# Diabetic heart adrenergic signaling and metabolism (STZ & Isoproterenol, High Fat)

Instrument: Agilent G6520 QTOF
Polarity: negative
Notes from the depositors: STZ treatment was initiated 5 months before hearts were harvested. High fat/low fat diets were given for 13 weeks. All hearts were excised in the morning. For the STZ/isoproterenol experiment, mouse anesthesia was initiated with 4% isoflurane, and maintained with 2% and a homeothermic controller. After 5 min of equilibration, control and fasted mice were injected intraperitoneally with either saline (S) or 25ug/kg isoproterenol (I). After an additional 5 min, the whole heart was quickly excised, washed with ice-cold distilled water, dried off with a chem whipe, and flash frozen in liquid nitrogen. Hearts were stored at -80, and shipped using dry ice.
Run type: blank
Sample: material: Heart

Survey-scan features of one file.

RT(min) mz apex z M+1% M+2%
1.64 122.960 7.4e3 - - -
1.87 581.318 1.6e4 - - -
1.87 455.200 6.6e3 1 28 -
1.89 578.322 5.6e4 1 32 92
1.89 602.321 1.6e4 1 39 92
1.89 504.289 1.4e4 - - -
1.89 457.217 1.1e4 - - -
1.89 552.306 6.9e3 1 33 -
1.91 433.219 2.8e4 1 24 -
1.91 431.200 1.5e4 1 23 -
1.91 528.279 8.8e3 1 38 -
1.91 242.164 7.0e3 - - -
1.92 554.322 1.5e5 1 28 -
1.92 556.304 1.2e5 1 27 9
1.92 480.290 3.5e4 1 30 -
1.92 410.223 1.4e4 1 21 -
1.92 473.200 6.2e3 - - -
1.94 530.282 7.1e4 1 27 35
1.94 494.305 1.4e4 1 29 -
1.94 459.233 7.3e3 - - -
1.94 904.537 7.3e3 1 50 16
1.94 152.987 6.7e3 - - -
1.96 582.321 1.7e4 1 30 16
1.97 409.219 6.4e4 - - -
1.97 435.234 2.7e4 1 28 10
2.00 467.178 6.4e3 - - -
2.05 445.174 1.3e4 - - -
2.10 995.978 2.3e4 1 23 -
2.10 59.010 7.3e3 - - -
2.14 112.045 2.1e4 1 9 -
2.15 281.235 8.2e4 1 20 -
2.15 255.221 5.6e4 1 17 -
2.15 283.250 1.8e4 1 18 -
2.15 223.017 1.5e4 1 21 -
2.15 618.560 1.1e4 1 46 30
2.15 165.033 9.6e3 1 18 -
2.15 239.048 9.5e3 - - -
2.15 405.139 8.9e3 1 31 -
2.15 592.545 8.8e3 1 51 -
2.15 303.219 7.0e3 1 18 -
2.15 297.033 6.7e3 - - -
2.15 653.520 6.1e3 - - -
2.19 215.022 2.4e4 1 7 35
2.19 821.598 1.9e4 1 48 40
2.19 847.609 1.8e4 1 49 -
2.19 845.602 1.4e4 - - -
2.19 199.027 1.2e4 - - -
2.19 819.585 1.0e4 - - -
2.19 793.570 8.8e3 - - -
2.19 726.520 7.9e3 1 48 22
2.19 794.553 7.5e3 1 76 44
2.20 628.521 5.4e4 - - -
2.20 680.547 3.9e4 - - -
2.20 681.536 2.0e4 - - -
2.20 820.569 6.6e3 - - -
2.22 336.312 1.6e4 1 28 -
2.22 669.553 1.1e4 - - -
2.24 679.498 2.1e4 - - -
2.25 629.482 4.3e4 - - -
2.25 682.559 3.4e4 1 50 -
2.27 668.551 2.1e4 - - -
2.27 671.565 1.3e4 - - -
2.27 705.500 7.4e3 1 54 61
2.29 654.536 1.2e5 - - -
2.29 656.531 8.0e4 - - -
2.30 264.148 3.4e4 1 17 -
2.32 955.942 3.6e5 1 19 34
2.32 655.508 9.6e4 - - -
2.32 657.507 4.3e4 - - -
2.32 670.562 2.8e4 - - -
2.32 684.572 2.0e4 1 46 33
2.32 672.563 1.0e4 1 45 -
2.32 678.537 6.9e3 - - -
2.34 441.115 2.7e4 1 32 45
2.34 397.161 1.2e4 1 21 37
2.34 677.524 1.2e4 - - -
2.34 279.026 6.7e3 1 16 -
2.39 530.282 2.9e5 1 26 35
2.39 1025.600 1.6e4 1 56 52
2.39 1052.623 8.3e3 - - -
2.39 150.047 7.0e3 - - -
2.40 279.220 1.5e4 1 20 -
2.40 626.323 1.4e4 1 39 -
2.40 628.331 9.0e3 1 35 -
2.40 457.217 7.6e3 1 23 -
2.40 952.537 6.2e3 1 54 -
2.42 578.324 3.3e5 1 29 -
2.42 602.323 8.2e4 1 34 45
2.42 504.290 4.9e4 1 30 -
2.42 433.219 3.6e4 1 25 -
2.42 1073.641 2.4e4 1 56 -
2.42 928.537 1.5e4 1 50 -
2.42 459.233 1.2e4 - - -
2.42 461.248 1.1e4 1 42 -
2.42 1097.639 1.0e4 1 59 -
2.42 1099.652 9.2e3 1 58 -
2.42 518.303 8.0e3 - - -
2.42 550.294 7.0e3 1 34 -
2.42 460.239 6.4e3 - - -
2.42 600.309 6.3e3 1 38 -
